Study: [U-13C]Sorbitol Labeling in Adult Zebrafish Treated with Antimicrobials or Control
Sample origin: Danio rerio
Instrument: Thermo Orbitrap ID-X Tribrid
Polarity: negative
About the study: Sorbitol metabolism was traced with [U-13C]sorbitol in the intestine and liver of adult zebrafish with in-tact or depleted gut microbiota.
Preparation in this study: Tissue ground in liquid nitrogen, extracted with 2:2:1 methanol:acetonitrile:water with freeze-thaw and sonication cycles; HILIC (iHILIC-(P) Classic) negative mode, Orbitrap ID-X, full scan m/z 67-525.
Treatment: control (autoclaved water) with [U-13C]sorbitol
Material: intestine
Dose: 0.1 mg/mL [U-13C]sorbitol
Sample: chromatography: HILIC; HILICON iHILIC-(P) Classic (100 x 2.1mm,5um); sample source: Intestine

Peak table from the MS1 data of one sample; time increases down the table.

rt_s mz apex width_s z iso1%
5 124.052 1.8e4 2 - -
5 96.960 1.3e4 7 - -
5 82.041 1.3e4 2 - -
5 109.041 1.3e4 2 - -
5 120.057 7.8e3 2 - -
5 91.030 6.9e3 2 - -
5 172.959 6.0e3 5 - -
5 121.052 5.6e3 2 - -
5 136.051 5.3e3 2 - -
5 163.062 5.0e3 2 - -
5 123.067 5.0e3 2 - -
5 132.057 4.7e3 2 - -
5 147.067 4.6e3 2 - -
5 245.983 4.6e3 2 - -
5 148.051 4.3e3 2 - -
5 95.025 4.2e3 25 - -
5 110.036 4.0e3 2 - -
5 156.991 1.4e5 8 1 2
5 123.902 1.0e5 4 - -
5 125.900 4.3e4 2 - -
5 135.945 2.6e4 3 - -
5 172.958 1.1e4 3 - -
5 147.946 9.2e3 4 - -
5 116.934 9.0e3 4 - -
5 137.940 7.2e3 3 - -
5 127.897 6.8e3 4 - -
5 97.041 4.7e3 2 - -
5 227.201 4.4e3 8 - -
5 134.866 4.3e3 2 - -
5 219.175 4.0e3 4 - -
6 68.996 7.9e4 10 - -
6 295.191 6.6e3 7 - -
7 158.939 7.9e3 16 - -
7 212.980 5.2e3 4 - -
7 362.970 5.1e3 7 - -
7 160.935 4.5e3 13 - -
7 248.973 1.2e4 30 - -
7 112.052 6.3e3 3 - -
7 117.929 5.7e3 12 - -
7 194.905 5.3e3 38 - -
8 134.895 1.4e5 39 - -
8 116.929 1.3e5 30 - -
8 96.970 3.7e4 3 - -
8 135.895 6.8e3 36 - -
8 114.936 1.8e4 4 - -
9 311.168 4.3e3 17 - -
11 143.108 1.6e4 45 - -
11 223.020 4.9e3 16 - -
13 114.936 1.2e4 2 - -
13 105.989 1.1e4 16 - -
13 118.918 5.7e3 16 - -
13 87.009 5.9e3 18 - -
14 136.892 2.9e4 34 - -
14 114.936 1.3e4 2 - -
14 101.024 7.7e3 16 - -
16 121.031 4.3e3 11 - -
16 141.019 1.1e4 27 - -
17 143.991 1.0e4 65 - -
18 161.913 1.0e4 37 - -
19 115.076 4.9e3 58 - -
22 120.038 2.4e4 2 1 9
23 89.025 7.8e4 3 - -
24 101.025 6.3e3 4 - -
25 146.969 5.7e3 60 - -
25 98.025 4.4e3 34 - -
26 78.959 1.7e4 39 - -
27 114.936 8.1e3 4 - -
27 151.043 5.1e3 33 - -
28 96.970 4.3e4 53 - -
33 112.999 9.0e3 42 - -
33 88.004 5.8e3 66 - -
33 209.949 4.5e3 28 - -
36 88.040 8.0e3 61 - -
36 114.936 7.9e3 5 - -
37 120.038 2.5e4 4 1 12
39 231.943 4.6e3 36 - -
39 114.936 8.7e3 10 - -
39 125.900 7.0e3 33 - -
40 89.024 8.7e4 19 - -
40 156.998 4.4e3 38 - -
41 101.024 1.0e4 34 - -
42 89.025 7.8e4 4 - -
43 103.040 2.1e4 34 - -
47 120.038 2.7e4 4 - -
47 121.031 4.3e3 30 - -
48 114.936 8.0e3 10 - -
48 134.895 5.6e4 7 - -
48 129.056 5.1e3 57 - -
50 99.006 5.2e3 30 - -
50 124.040 4.1e3 42 - -
51 112.052 2.3e4 50 - -
51 94.981 7.3e4 49 - -
53 102.056 4.7e3 48 - -
54 114.936 7.2e3 14 - -
54 121.031 5.0e3 15 - -
55 141.020 7.2e3 23 - -
56 120.039 2.3e4 4 - -
56 82.041 4.2e3 5 - -
57 118.993 1.4e4 3 - -
57 76.970 7.7e3 42 - -
57 141.020 1.1e4 66 - -
58 128.035 9.0e3 64 - -
58 75.009 6.5e3 18 - -
59 87.009 7.4e3 46 - -
59 151.043 4.8e3 16 - -
60 127.001 5.2e3 65 - -
60 119.947 1.1e4 50 - -
60 82.041 4.6e3 13 - -
62 116.072 1.2e4 61 - -
63 103.040 2.1e4 27 - -
64 94.981 7.7e4 7 - -
65 128.010 4.4e3 8 - -
65 89.025 7.2e4 4 1 2
65 116.972 4.5e3 40 - -
66 121.031 4.7e3 6 - -
67 73.030 4.9e4 65 - -
67 99.020 8.0e3 34 - -
67 88.004 4.8e3 6 - -
67 131.035 4.5e3 54 - -
68 243.009 7.9e3 20 - -
69 182.989 1.0e5 45 - -
69 146.025 1.1e4 70 - -
69 180.030 1.0e4 22 - -
69 356.171 7.4e3 3 1 14
69 143.035 6.7e3 68 - -
69 293.177 3.9e4 6 - -
69 270.101 1.4e4 46 - -
70 489.278 8.3e3 5 1 33
70 441.224 5.8e3 5 - -
70 498.931 5.0e3 5 - -
71 473.283 9.6e4 5 1 22
71 525.326 9.1e4 3 1 26
71 495.315 2.3e4 5 1 29
71 507.315 2.0e4 4 1 35
71 775.528 1.4e4 4 1 46
71 413.270 1.3e4 5 1 38
71 96.167 1.2e4 2 - -
71 96.168 1.1e4 3 - -
71 701.512 8.5e3 4 1 50
71 773.512 6.2e3 5 1 49
71 727.528 5.4e3 4 1 50
71 465.305 1.2e5 4 1 22
71 747.497 6.3e4 4 1 45
71 298.943 4.0e4 5 1 4
71 699.497 2.0e4 4 1 37
71 841.529 1.6e4 4 1 51
71 511.309 9.1e3 6 - -
71 815.514 7.4e3 3 1 52
71 733.481 7.3e3 5 1 47
71 795.544 7.2e3 4 1 51
71 733.517 5.7e3 4 1 46
71 429.264 5.2e3 4 - -
71 463.288 4.8e3 3 - -
71 725.512 4.7e3 4 1 44
71 477.304 4.6e3 3 - -
72 769.530 1.2e4 4 1 53
72 723.497 1.1e4 4 - -
72 541.321 9.8e3 4 - -
72 793.529 8.4e3 4 1 68
72 352.213 5.3e3 6 - -
72 331.060 4.2e3 4 - -
72 265.148 1.4e5 4 1 9
72 543.336 3.8e4 4 1 25
72 407.092 3.0e4 4 1 16
72 773.534 2.3e4 5 1 42
72 747.518 2.0e4 4 1 38
72 363.066 1.5e4 5 1 32
72 407.050 6.2e3 4 - -
72 317.139 6.2e3 4 - -
72 705.486 6.2e3 3 - -
72 277.075 6.1e3 4 - -
72 493.299 5.8e3 4 - -
72 353.216 5.3e3 4 - -
72 319.158 4.9e3 3 - -
72 731.502 4.4e3 4 - -
73 481.299 9.0e4 4 1 24
73 719.466 6.4e4 4 1 44
73 699.521 4.4e4 4 1 46
73 651.521 3.5e4 4 1 49
73 483.315 3.4e4 4 1 25
73 355.322 1.7e4 4 1 31
73 723.520 1.7e4 3 1 48
73 217.003 1.4e4 72 - -
73 479.283 1.4e4 5 1 34
73 725.536 1.2e4 4 - -
73 727.552 1.0e4 3 1 64
73 745.481 1.0e4 5 - -
73 477.268 9.2e3 4 - -
73 383.353 9.2e3 3 - -
73 649.505 8.9e3 3 1 56
73 379.322 8.5e3 3 - -
73 679.551 8.1e3 4 - -
73 703.471 6.2e3 4 - -
73 743.465 4.8e3 3 - -
73 409.369 4.0e3 3 - -
73 239.067 9.0e4 4 - -
73 675.520 3.0e4 4 1 47
73 677.536 2.3e4 3 1 33
73 381.337 2.3e4 3 1 27
73 673.505 1.9e4 3 1 39
